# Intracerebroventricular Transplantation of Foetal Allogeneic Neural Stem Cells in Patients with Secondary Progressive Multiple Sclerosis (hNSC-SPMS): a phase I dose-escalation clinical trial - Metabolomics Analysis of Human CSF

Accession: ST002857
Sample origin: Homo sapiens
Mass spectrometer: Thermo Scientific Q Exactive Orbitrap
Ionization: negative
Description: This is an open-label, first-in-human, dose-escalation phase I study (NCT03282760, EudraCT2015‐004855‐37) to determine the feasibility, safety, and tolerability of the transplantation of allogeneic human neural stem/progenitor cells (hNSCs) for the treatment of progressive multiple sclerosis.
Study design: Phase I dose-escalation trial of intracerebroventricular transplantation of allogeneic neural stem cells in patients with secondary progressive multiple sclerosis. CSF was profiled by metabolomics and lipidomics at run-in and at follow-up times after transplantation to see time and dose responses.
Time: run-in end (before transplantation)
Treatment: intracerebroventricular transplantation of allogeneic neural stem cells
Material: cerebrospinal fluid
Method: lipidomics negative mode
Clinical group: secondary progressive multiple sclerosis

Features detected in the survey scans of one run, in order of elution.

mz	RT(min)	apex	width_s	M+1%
451.0228	2.51	6.3e4	3	-
676.1076	2.51	6.2e4	2	-
197.1292	2.51	5.0e4	5	-
204.1141	2.51	4.0e4	2	-
748.1466	2.52	8.7e4	10	-
493.0691	2.52	8.2e4	3	-
407.0859	2.52	8.2e4	4	-
433.1027	2.52	4.0e4	5	-
313.0424	2.53	1.1e5	4	-
185.1541	2.54	8.4e4	2	-
226.9869	2.54	7.5e4	7	-
271.0130	2.57	9.0e4	17	-
243.0355	2.57	8.4e4	24	-
526.1349	2.57	8.3e4	4	-
450.0615	2.59	9.5e4	16	-
168.0399	2.59	7.2e4	8	-
849.2204	2.60	1.2e5	7	79
433.0288	2.60	1.2e5	27	-
159.9747	2.62	8.7e4	21	-
641.5729	2.64	1.1e5	4	-
317.0548	2.64	5.9e4	12	-
179.0557	2.65	8.5e4	12	-
493.0686	2.65	7.8e4	4	-
302.0058	2.65	7.6e4	15	-
164.0820	2.65	5.8e4	14	-
167.0816	2.65	4.8e4	7	-
176.0821	2.65	3.3e4	2	-
157.0972	2.66	8.0e4	10	-
526.1106	2.66	6.9e4	13	-
218.0061	2.67	8.8e4	15	-
823.1669	2.67	8.1e4	2	-
436.2063	2.67	7.4e4	13	-
212.1288	2.68	5.8e4	13	-
149.0709	2.68	5.2e4	5	-
141.0657	2.68	3.9e4	6	-
299.0809	2.69	8.8e4	10	-
985.2054	2.69	8.4e4	9	-
585.0989	2.69	8.2e4	12	-
661.0257	2.69	7.9e4	3	-
418.9599	2.70	1.1e5	12	-
157.1223	2.70	9.2e4	38	-
333.1383	2.70	8.0e4	17	-
181.0974	2.70	7.2e4	12	-
358.9933	2.70	5.5e4	4	-
274.9719	2.71	1.2e5	12	-
305.9639	2.71	1.1e5	5	-
1000.2559	2.71	1.1e5	11	-
316.0576	2.73	1.0e5	12	-
154.0862	2.73	9.9e4	8	-
143.0451	2.73	8.9e4	12	-
312.4999	2.73	7.2e4	8	-
179.9040	2.75	1.1e5	22	-
407.2651	2.75	9.8e4	19	-
371.1209	2.75	8.1e4	10	-
156.9799	2.75	4.1e4	15	-
734.0661	2.77	7.8e4	15	-
221.1290	2.77	5.8e4	9	-
460.8443	2.80	1.2e5	10	-
397.2439	2.80	1.1e5	6	-
236.9918	2.80	9.7e4	16	-
614.5441	2.80	9.3e4	12	-
655.0663	2.80	8.1e4	14	-
284.9914	2.80	7.6e4	7	-
683.0920	2.81	1.2e5	7	-
311.2956	2.81	1.1e5	4	-
415.0925	2.81	7.6e4	14	-
226.1441	2.82	5.3e4	6	-
613.0755	2.83	1.1e5	16	-
530.1369	2.83	1.1e5	13	-
337.3115	2.83	1.1e5	10	-
614.0774	2.83	8.9e4	5	-
451.0240	2.83	8.5e4	3	-
723.1255	2.85	1.2e5	6	-
227.0285	2.87	6.4e4	9	-
369.3016	2.88	1.1e5	4	-
372.0477	2.88	8.9e4	7	-
338.9899	2.89	1.2e5	5	-
226.9866	2.89	8.8e4	6	-
223.1449	2.89	6.6e4	51	-
287.0445	2.89	6.2e4	6	-
660.0270	2.90	1.1e5	27	-
355.0338	2.90	9.6e4	8	-
491.9986	2.90	9.0e4	15	-
208.9756	2.90	6.8e4	7	-
264.9838	2.90	6.7e4	5	-
157.0973	2.90	6.0e4	87	-
213.1492	2.90	5.0e4	12	-
297.5815	2.92	1.1e5	7	-
799.1219	2.92	1.0e5	6	-
312.4981	2.94	8.1e4	6	-
148.8183	2.94	6.3e4	14	-
152.0049	2.94	6.1e4	9	-
669.1746	2.95	9.8e4	2	-
150.0144	2.95	4.8e4	6	-
661.0249	2.96	6.7e4	4	-
247.0440	2.96	5.3e4	4	-
243.0533	2.96	5.2e4	11	-
227.0285	2.96	3.7e4	14	-
641.0149	2.96	8.9e4	2	-
796.1478	2.96	5.2e4	3	-
148.0758	2.96	4.9e4	44	-
238.6725	2.96	4.9e4	10	-
163.0868	2.96	4.1e4	38	-
149.1981	2.98	8.6e4	8	-
168.0363	2.98	8.1e4	8	-
519.8540	2.98	7.4e4	4	-
535.1542	2.98	7.3e4	5	-
351.2519	2.98	4.9e4	4	-
519.8344	2.99	1.0e5	9	47
613.0760	2.99	9.1e4	3	59
425.2771	2.99	9.1e4	4	-
804.1969	2.99	7.1e4	3	-
584.0481	2.99	6.5e4	10	-
565.0173	2.99	6.3e4	9	-
1058.2288	2.99	4.7e4	3	-
201.9355	2.99	3.5e4	2	-
894.2058	2.99	1.2e5	3	83
867.1875	2.99	9.1e4	3	85
395.2747	2.99	7.5e4	5	-
879.2149	2.99	5.7e4	3	-
878.2169	2.99	5.6e4	2	-
884.1133	2.99	5.3e4	10	-
269.1510	2.99	4.6e4	3	-
212.1289	2.99	4.1e4	42	-
299.0810	3.00	6.3e4	25	-
348.0114	3.00	5.6e4	8	-
571.1118	3.01	1.0e5	6	-
713.0545	3.01	6.5e4	6	-
688.1136	3.01	6.3e4	12	-
956.1521	3.01	5.8e4	3	-
573.1097	3.01	5.5e4	8	-
642.1076	3.01	4.8e4	8	-
681.1488	3.01	4.3e4	6	-
305.1976	3.01	3.6e4	4	-
1147.2780	3.02	1.1e5	5	86
539.0933	3.02	1.0e5	8	-
589.0706	3.02	9.8e4	6	38
274.9720	3.02	9.1e4	8	-
389.0582	3.02	7.8e4	5	-
771.1155	3.02	7.6e4	7	66
699.1486	3.02	6.4e4	6	-
306.9612	3.02	5.8e4	8	-
710.1647	3.02	5.2e4	4	-
349.0080	3.02	4.0e4	8	-
453.0376	3.03	1.2e5	4	-
479.0725	3.03	8.7e4	5	-
1356.2795	3.03	8.5e4	4	-
232.9243	3.03	7.6e4	5	-
343.0530	3.03	7.0e4	8	-
1207.2516	3.03	6.7e4	4	-
731.1189	3.03	6.3e4	7	-
563.1302	3.03	6.1e4	8	-
163.0606	3.03	6.0e4	8	-
1355.2782	3.03	5.9e4	6	-
703.1436	3.03	5.8e4	7	-
450.0783	3.03	4.9e4	4	-
885.1135	3.03	4.7e4	9	87
505.1059	3.03	4.6e4	6	-
1359.2757	3.03	4.5e4	5	-
207.0873	3.03	3.7e4	5	-
639.0356	3.03	3.5e4	4	-
236.1402	3.03	2.9e4	36	-
164.8179	3.05	1.1e5	16	-
657.1403	3.05	1.1e5	4	57
415.0924	3.05	9.9e4	9	-
146.9649	3.05	9.9e4	49	-
305.9638	3.05	6.8e4	8	-
168.0401	3.05	6.7e4	6	-
714.0567	3.05	6.2e4	8	-
1209.2436	3.05	6.1e4	6	-
210.0661	3.05	6.1e4	14	-
397.3324	3.05	5.8e4	4	-
283.0860	3.05	5.8e4	16	-
572.1118	3.05	5.6e4	6	-
211.0634	3.05	5.2e4	8	-
193.0350	3.05	5.0e4	11	-
169.0337	3.05	4.9e4	10	-
825.1136	3.05	4.2e4	5	-
321.0505	3.05	3.5e4	3	-
883.0809	3.05	3.5e4	8	-
761.5821	3.06	1.1e5	4	-
737.0937	3.06	1.0e5	8	38
641.1070	3.06	9.6e4	7	-
832.0828	3.06	6.9e4	4	-
757.1314	3.06	6.8e4	5	-
753.1032	3.06	5.8e4	11	-
492.9958	3.06	5.8e4	10	-
1296.3134	3.06	5.0e4	3	-
168.1022	3.06	3.5e4	41	-
321.0627	3.06	2.9e4	5	-
1344.2093	3.07	1.0e5	3	107
831.0829	3.07	7.6e4	9	-
717.1057	3.07	6.3e4	9	-
833.0819	3.07	6.0e4	7	-
297.2799	3.07	5.6e4	8	-
1208.2480	3.07	4.3e4	4	-
585.0452	3.07	3.6e4	4	-
248.1405	3.07	3.2e4	4	-
943.2025	3.10	2.9e4	5	-
808.1037	3.10	2.6e4	5	-
283.1665	3.11	9.9e4	36	-
816.5767	3.11	6.5e4	4	-
150.0663	3.11	6.3e4	45	-
190.0979	3.11	3.1e4	36	-
130.0398	3.11	3.0e4	16	-
137.0709	3.12	6.5e4	49	-
164.0821	3.12	4.4e4	41	-
840.5767	3.12	4.3e4	4	-
207.1134	3.12	3.7e4	41	-
952.2355	3.12	3.1e4	3	-
835.1332	3.12	2.7e4	12	-
881.0842	3.12	2.5e4	3	-
367.3585	3.12	4.6e4	5	-
798.1276	3.13	9.6e4	7	-
715.1259	3.13	3.0e4	3	62
239.1401	3.13	2.0e4	3	-
721.1268	3.14	7.6e4	3	68
731.1409	3.14	6.4e4	4	36
869.1662	3.14	6.3e4	5	85
327.0941	3.14	5.3e4	4	-
445.3536	3.14	9.7e4	4	41
387.0614	3.14	5.5e4	4	-
750.1438	3.14	5.0e4	4	62
242.0611	3.14	3.2e4	8	-
817.1776	3.14	3.0e4	4	-
688.1465	3.14	2.6e4	2	-
899.1857	3.14	2.4e4	3	-
663.1239	3.14	2.3e4	3	-
625.1491	3.15	7.8e4	4	-
669.1747	3.15	7.8e4	8	51
953.1236	3.15	6.0e4	13	-
626.1495	3.15	5.7e4	4	56
463.0600	3.15	4.2e4	5	-
915.6009	3.15	3.7e4	3	-
639.0367	3.15	2.5e4	3	-
839.1839	3.15	2.1e4	3	-
647.1303	3.15	2.0e4	5	-
177.1026	3.15	1.9e4	25	-
335.5686	3.15	1.5e4	3	-
817.2131	3.16	3.8e4	5	73
656.1596	3.16	3.1e4	7	-
841.2233	3.16	2.1e4	3	-
207.0874	3.16	2.1e4	3	-
126.9038	3.16	1.6e4	4	-
827.1419	3.17	3.8e4	8	-
1043.2436	3.17	3.2e4	6	-
825.1122	3.17	2.9e4	7	-
661.1256	3.17	2.5e4	4	-
799.1258	3.17	1.2e5	7	64
762.1513	3.17	4.6e4	5	75
792.5759	3.17	4.0e4	4	-
971.2098	3.17	2.2e4	2	-
887.1119	3.17	2.0e4	2	-
507.0304	3.17	1.9e4	4	-
262.1562	3.17	1.6e4	8	-
387.0266	3.17	1.4e4	2	-
824.1468	3.18	9.2e4	3	-
581.0692	3.18	5.1e4	7	35
657.1590	3.18	2.1e4	5	-
223.1200	3.18	1.9e4	3	-
219.1136	3.18	1.6e4	3	-
819.5956	3.19	1.1e5	6	-
825.1462	3.19	7.9e4	7	73
761.1497	3.19	4.6e4	4	-
655.1609	3.19	3.9e4	7	-
727.1091	3.19	3.7e4	21	-
728.1101	3.19	3.4e4	11	-
1042.2437	3.19	2.8e4	4	-
381.3741	3.19	2.0e4	2	-
425.3639	3.19	4.7e4	5	-
817.1583	3.19	2.0e4	3	-
609.1178	3.20	1.6e4	2	-
954.1240	3.21	5.0e4	16	83
202.0290	3.21	4.0e4	6	-
804.5766	3.21	2.0e4	7	-
284.1620	3.21	1.7e4	23	-
790.1446	3.21	1.0e5	4	73
521.1012	3.22	8.0e4	5	28
877.1467	3.23	3.7e4	18	-
885.5503	3.23	3.5e4	4	-
669.1426	3.23	3.2e4	3	-
248.1406	3.23	2.7e4	28	-
325.3114	3.23	2.5e4	6	-
689.1126	3.23	1.9e4	2	-
167.0898	3.23	1.8e4	27	-
154.0975	3.23	1.5e4	4	-
857.0941	3.24	1.2e5	7	71
179.0558	3.24	1.1e5	4	-
872.1756	3.24	2.3e4	3	-
259.1218	3.24	1.8e4	3	-
711.4490	3.25	4.0e4	3	-
828.1762	3.25	3.4e4	8	80
759.5667	3.25	2.5e4	4	-
657.0871	3.25	1.8e4	4	-
956.1558	3.25	1.1e5	6	80
929.1335	3.25	7.0e4	7	89
439.3793	3.26	2.5e4	10	-
977.1892	3.26	1.9e4	5	-
377.9858	3.26	1.6e4	21	-
177.9674	3.26	1.4e4	4	-
283.0289	3.27	7.2e4	26	-
381.3741	3.27	1.5e4	6	-
161.0710	3.27	1.4e4	5	-
875.1453	3.27	5.8e4	13	76
221.1293	3.27	3.1e4	39	-
198.1131	3.27	2.5e4	40	-
204.1139	3.27	1.9e4	21	-
441.0180	3.27	1.7e4	22	-
175.0869	3.27	1.6e4	3	-
269.1511	3.28	4.8e4	37	-
208.1087	3.28	2.0e4	25	-
299.0509	3.28	1.8e4	4	-
236.9772	3.28	1.8e4	32	-
191.0821	3.28	1.5e4	21	-
827.1743	3.29	4.8e4	8	-
193.0977	3.29	2.9e4	26	-
337.2365	3.30	2.2e4	34	-
379.0040	3.30	2.1e4	24	-
365.0321	3.30	2.0e4	19	-
271.9409	3.30	1.9e4	19	-
376.9879	3.30	1.9e4	25	-
534.3545	3.30	1.6e4	4	-
492.0911	3.30	1.5e4	5	-
279.1718	3.30	1.5e4	5	-
339.3270	3.30	8.1e4	5	22
969.2272	3.31	7.7e4	3	88
329.0219	3.31	3.9e4	22	36
189.0068	3.31	3.3e4	28	-
752.1948	3.31	2.6e4	3	-
318.9942	3.31	2.1e4	23	-
183.0768	3.31	1.6e4	10	-
253.1557	3.31	1.6e4	6	-
156.1021	3.31	1.6e4	60	-
847.6276	3.31	1.5e4	5	-
968.2272	3.32	7.7e4	3	-
941.2062	3.32	7.6e4	3	90
953.2332	3.32	4.7e4	3	74
188.0099	3.32	2.4e4	27	-
394.9818	3.32	1.5e4	3	-
127.0865	3.32	1.4e4	65	-
392.9655	3.32	1.3e4	3	-
952.2356	3.32	4.9e4	3	-
951.2363	3.32	4.8e4	4	-
767.2063	3.32	4.4e4	4	55
615.1610	3.32	3.0e4	4	-
224.1288	3.32	2.5e4	18	-
451.0408	3.32	2.1e4	2	-
453.3952	3.32	1.9e4	6	-
469.0294	3.32	1.6e4	4	-
271.2283	3.32	1.2e4	16	-
563.1299	3.33	6.0e4	5	40
747.5665	3.33	3.2e4	5	-
194.9812	3.33	3.1e4	28	-
764.5521	3.33	2.7e4	3	-
224.1403	3.33	2.6e4	27	-
737.5377	3.33	2.5e4	2	-
237.0288	3.33	2.0e4	28	-
284.1701	3.33	1.4e4	3	-
198.1243	3.33	1.3e4	22	-
343.0374	3.34	9.9e4	27	32
653.1436	3.34	5.3e4	5	56
299.0065	3.34	4.6e4	27	-
594.6316	3.34	2.3e4	5	-
676.1268	3.34	2.2e4	7	-
177.9675	3.34	1.8e4	18	-
646.1322	3.34	1.7e4	14	-
729.1083	3.34	1.5e4	6	-
265.1560	3.34	1.4e4	9	-
227.1399	3.34	1.4e4	4	-
1025.1640	3.35	3.4e4	16	87
967.1958	3.35	3.3e4	16	-
237.9923	3.35	3.1e4	26	-
739.4807	3.35	2.0e4	2	-
878.1431	3.35	2.0e4	14	-
267.1718	3.35	1.8e4	18	-
166.0978	3.35	1.5e4	31	-
223.1200	3.35	1.4e4	6	-
361.9899	3.35	1.4e4	26	-
353.3429	3.35	4.6e4	6	-
787.5980	3.35	4.6e4	3	49
344.9993	3.35	4.5e4	27	-
238.9898	3.35	3.3e4	31	-
864.5775	3.35	2.8e4	6	-
563.4688	3.35	2.3e4	2	-
392.0745	3.35	1.4e4	11	-
359.0152	3.36	1.0e5	31	25
191.9834	3.36	2.2e4	36	-
284.9909	3.36	2.0e4	19	-
234.1248	3.36	1.6e4	23	-
205.0977	3.36	1.4e4	9	-
164.0708	3.36	1.3e4	23	-
840.5767	3.37	9.2e4	3	53
790.5627	3.37	4.2e4	4	69
1028.1602	3.37	2.1e4	14	-
647.1309	3.37	2.0e4	11	-
219.1136	3.37	1.8e4	28	-
243.9532	3.37	1.5e4	34	-
467.4108	3.37	1.3e4	3	-
896.1910	3.37	9.4e4	5	88
815.1799	3.37	9.0e4	6	-
